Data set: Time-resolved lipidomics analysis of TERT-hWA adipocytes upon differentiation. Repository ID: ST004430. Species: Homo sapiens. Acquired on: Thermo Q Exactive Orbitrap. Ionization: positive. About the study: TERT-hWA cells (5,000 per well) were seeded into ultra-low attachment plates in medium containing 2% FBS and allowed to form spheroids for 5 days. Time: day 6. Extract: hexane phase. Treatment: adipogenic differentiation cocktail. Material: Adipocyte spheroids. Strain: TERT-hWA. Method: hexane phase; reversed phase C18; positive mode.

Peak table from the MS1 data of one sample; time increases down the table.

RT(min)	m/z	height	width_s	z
8.03	266.1393	2.7e4	19	-
8.03	304.2125	2.4e4	38	-
8.03	414.8685	2.3e4	32	-
8.07	722.4920	2.2e5	13	1
8.07	521.3825	2.0e5	21	1
8.07	571.3794	1.1e5	13	1
8.07	677.4340	9.3e4	11	-
8.07	537.3565	7.7e4	21	-
8.07	699.4164	7.0e4	11	-
8.07	317.3055	2.4e4	21	-
8.07	274.1649	2.4e4	37	-
8.12	492.8856	2.7e4	89	-
8.12	283.9733	2.6e4	29	-
8.12	271.2272	2.4e4	70	-
8.16	393.3396	1.2e5	21	-
8.16	754.5059	9.6e4	8	-
8.16	405.3348	3.7e4	19	-
8.21	467.3176	2.0e5	19	1
8.21	654.2481	9.8e4	16	-
8.21	462.1475	5.9e4	32	-
8.21	483.2917	3.7e4	16	-
8.21	340.3581	2.8e4	13	-
8.21	348.3477	2.8e4	75	-
8.21	302.2331	2.7e4	32	-
8.25	497.3614	1.9e5	35	1
8.25	475.3793	1.9e5	32	1
8.25	655.2491	6.7e4	16	1
8.25	513.3370	4.3e4	32	-
8.25	562.8187	4.3e4	375	-
8.29	762.8213	2.7e4	29	-
8.29	430.3901	2.6e4	21	-
8.34	513.3014	1.9e5	13	1
8.34	558.3594	1.5e5	11	-
8.34	585.3581	1.0e5	16	1
8.34	535.2832	1.0e5	11	-
8.34	578.3741	4.8e4	11	-
8.34	528.7719	2.8e4	32	-
8.34	480.1588	2.2e4	21	-
8.38	592.4376	2.4e5	11	-
8.38	569.3635	1.8e5	13	1
8.38	630.8060	3.1e4	183	-
8.38	294.2645	2.5e4	54	-
8.38	319.2247	2.4e4	81	-
8.43	569.3859	1.8e5	16	1
8.43	724.5079	1.2e5	19	1
8.43	564.4304	1.1e5	16	-
8.43	332.3317	9.0e4	19	-
8.43	592.4617	6.1e4	22	-
8.43	679.4499	5.0e4	11	-
8.43	696.4721	4.3e4	29	-
8.43	701.4325	3.3e4	11	-
8.43	269.0747	3.1e4	92	-
8.43	337.2353	2.7e4	43	-
8.47	253.1423	2.5e4	19	-
8.52	461.3063	1.0e5	11	-
8.52	277.2167	6.8e4	16	-
8.52	506.3680	4.6e4	30	-
8.52	283.1514	2.3e4	16	-
8.57	722.5288	2.0e5	11	1
8.57	677.4708	1.6e5	11	1
8.57	548.5261	6.3e4	16	-
8.57	311.1472	2.7e4	94	-
8.61	394.4051	8.5e4	11	-
8.66	1194.8210	2.5e5	11	1
8.66	608.4689	2.4e5	11	1
8.66	506.4008	1.6e5	11	-
8.66	404.4107	4.5e4	22	-
8.66	285.1314	2.3e4	43	-
8.70	740.7664	3.5e4	199	-
8.70	310.2010	2.6e4	19	-
8.70	808.7540	2.4e4	30	-
8.75	609.3961	1.3e5	11	-
8.75	493.3326	7.4e4	11	1
8.75	654.4544	6.2e4	11	-
8.75	489.3953	4.5e4	32	-
8.75	452.3376	2.9e4	30	-
8.75	313.2360	2.4e4	32	-
8.75	283.1906	2.3e4	32	-
8.79	383.3316	8.4e4	22	-
8.79	511.3772	4.6e4	35	-
8.79	430.3902	3.0e4	19	-
8.79	526.5325	2.9e4	14	-
8.79	320.2074	2.3e4	19	-
8.84	422.3427	2.2e5	11	-
8.84	662.4792	1.3e5	11	-
8.84	690.5104	8.7e4	11	-
8.84	481.4740	5.1e4	22	-
8.84	676.5313	4.7e4	11	-
8.84	645.4511	2.7e4	11	-
8.88	499.2904	5.0e4	16	-
8.88	458.4214	2.5e4	16	-
8.93	604.7908	4.8e4	351	-
8.93	497.2591	3.5e4	129	-
8.93	615.4884	3.0e4	41	-
8.93	468.8911	2.5e4	27	-
8.97	754.5057	2.0e5	11	1
8.97	782.5374	1.6e5	11	1
8.97	778.5057	9.0e4	11	-
8.97	733.4479	8.9e4	11	-
8.97	268.1549	2.4e4	24	-
